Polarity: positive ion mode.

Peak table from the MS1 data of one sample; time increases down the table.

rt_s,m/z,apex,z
163,142.969,1.1e1,-
164,171.990,9.1e0,-
165,156.969,1.4e1,-
165,516.247,8.1e0,-
165,142.991,4.9e0,-
165,452.173,3.0e0,-
166,159.966,8.5e0,-
167,260.168,1.9e1,-
167,208.942,5.1e0,-
167,502.139,3.0e0,-
168,186.957,3.3e1,-
168,100.513,1.1e1,-
168,343.180,3.0e0,-
168,149.951,5.1e0,-
169,110.017,1.5e1,-
169,112.019,1.1e1,-
169,139.962,6.6e0,-
169,117.937,1.0e1,-
170,115.966,1.2e1,-
171,259.049,3.9e1,-
171,231.973,1.5e1,-
171,124.960,4.1e0,-
171,332.009,3.7e0,-
171,159.029,2.7e1,-
171,132.105,1.7e1,-
171,145.929,1.1e1,-
171,704.184,4.1e0,-
172,202.947,4.1e0,-
173,112.968,7.1e0,-
173,102.089,7.1e0,-
173,169.979,1.0e1,-
175,310.057,2.3e1,-
175,124.038,1.8e1,-
175,143.960,1.6e1,-
175,573.093,7.1e0,-
176,149.936,5.1e0,-
176,189.120,5.1e0,-
176,139.022,4.1e0,-
177,102.093,8.8e0,-
177,520.249,4.1e0,-
178,138.992,5.1e0,-
178,116.067,5.1e0,-
178,418.238,3.0e0,-
178,326.190,3.0e0,-
179,158.000,1.8e1,-
179,186.963,3.6e1,-
179,114.976,9.0e0,-
180,236.933,7.1e0,-
180,129.953,7.1e0,-
180,102.015,5.1e0,-
181,149.962,3.3e0,-
181,186.959,3.7e1,-
181,146.063,1.4e1,-
182,102.087,6.1e0,-
183,132.962,4.1e0,-
183,352.156,4.1e0,-
184,206.051,1.5e1,-
185,154.989,1.5e1,-
185,112.016,1.4e1,-
185,166.089,3.0e0,-
187,100.014,4.1e0,-
187,114.976,1.2e1,-
187,159.963,1.0e1,-
187,184.978,9.1e0,-
187,130.056,3.0e0,-
188,169.977,9.5e0,-
188,140.957,6.1e0,-
188,143.047,4.1e0,-
188,761.227,3.0e0,-
188,309.152,1.0e1,-
188,110.019,1.0e1,-
188,241.887,8.1e0,-
189,229.152,3.3e1,-
189,158.002,1.8e1,-
189,459.207,8.1e0,-
189,101.012,5.1e0,-
189,102.007,3.0e0,-
190,100.508,1.3e1,-
190,102.086,5.5e0,-
190,126.962,3.0e0,-
191,130.065,2.0e1,-
191,192.065,1.7e1,-
192,110.017,8.1e0,-
192,144.084,5.1e0,-
193,249.082,2.8e1,-
193,209.088,1.7e1,-
193,481.175,7.1e0,-
193,140.049,1.8e1,-
193,115.969,1.4e1,-
193,449.193,6.1e0,-
193,362.187,6.1e0,-
193,408.118,5.1e0,-
194,207.073,2.5e1,-
194,376.178,1.6e1,-
194,114.969,1.1e1,-
194,686.206,6.1e0,-
195,158.008,1.4e1,-
195,143.961,1.2e1,-
195,140.960,7.1e0,-
196,434.245,3.0e0,-
196,166.096,3.0e0,-
197,110.019,1.1e1,-
197,111.521,5.1e0,-
198,359.224,2.9e1,-
199,102.015,7.1e0,-
199,101.098,3.0e0,-
200,787.191,4.1e0,-
201,145.931,1.7e1,-
202,190.054,1.9e1,-
202,130.057,3.0e0,-
203,111.020,3.5e1,-
203,112.021,1.5e1,-
203,130.013,4.1e0,-
203,138.972,8.1e0,-
203,143.957,6.1e0,-
204,599.162,3.7e1,-
204,433.248,8.1e0,-
204,171.991,9.1e0,-
204,139.047,3.3e0,-
205,138.057,3.5e1,-
205,184.981,9.1e0,-
205,158.006,1.7e1,-
205,142.967,4.1e0,-
206,149.950,6.1e0,-
207,102.091,9.1e0,-
207,139.988,5.1e0,-
207,159.965,1.6e1,-
208,316.222,2.0e1,-
209,145.935,1.6e1,-
209,380.209,3.0e0,-
210,279.139,2.1e1,-
210,100.506,9.1e0,-
210,130.008,8.1e0,-
210,129.946,4.1e0,-
210,171.146,3.9e0,-
210,169.974,1.5e1,-
211,186.963,3.8e1,-
212,116.065,4.1e0,-
213,115.967,1.5e1,-
213,110.014,9.9e0,-
213,127.077,3.6e1,-
213,117.093,2.8e1,-
213,458.127,9.1e0,-
214,117.940,1.1e1,-
214,436.184,3.3e1,-
214,114.969,1.0e1,-
215,112.017,1.8e1,-
215,145.932,1.3e1,-
215,102.096,5.1e0,-
216,681.083,3.2e1,-
216,635.560,9.1e0,-
216,675.076,1.4e1,-
216,638.073,4.1e0,-
217,436.175,3.9e1,-
217,158.001,1.1e1,-
218,439.200,2.1e1,-
218,143.958,1.2e1,-
219,112.014,1.2e1,-
219,112.962,1.0e1,-
219,467.118,4.1e1,-
219,155.002,9.7e0,-
220,444.220,2.3e1,-
220,169.982,1.4e1,-
220,391.116,5.1e0,-
220,431.117,6.1e0,-
221,147.045,1.9e1,-
222,773.218,2.7e1,-
222,126.963,7.1e0,-
222,382.050,6.1e0,-
223,743.212,2.8e1,-
223,115.962,1.7e1,-
223,263.144,1.6e1,-
223,110.015,1.0e1,-
224,102.091,5.1e0,-
225,112.017,1.7e1,-
225,111.019,3.6e1,-
226,100.508,8.1e0,-
226,169.979,1.5e1,-
226,407.166,1.2e1,-
226,112.961,9.2e0,-
226,813.120,3.0e0,-
227,265.163,3.7e1,-
227,615.125,5.1e0,-
227,110.019,1.2e1,-
228,681.077,4.0e1,-
228,597.155,2.4e1,-
228,924.634,1.5e1,-
228,584.621,1.4e1,-
228,338.551,3.5e1,-
228,585.178,2.0e1,-
229,1183.278,1.4e1,-
229,145.932,1.1e1,-
229,130.007,8.1e0,-
229,159.960,7.1e0,-
229,634.557,1.5e1,-
229,102.016,5.5e0,-
230,128.956,3.9e1,-
230,177.058,2.2e1,-
230,139.992,9.1e0,-
230,117.938,5.5e0,-
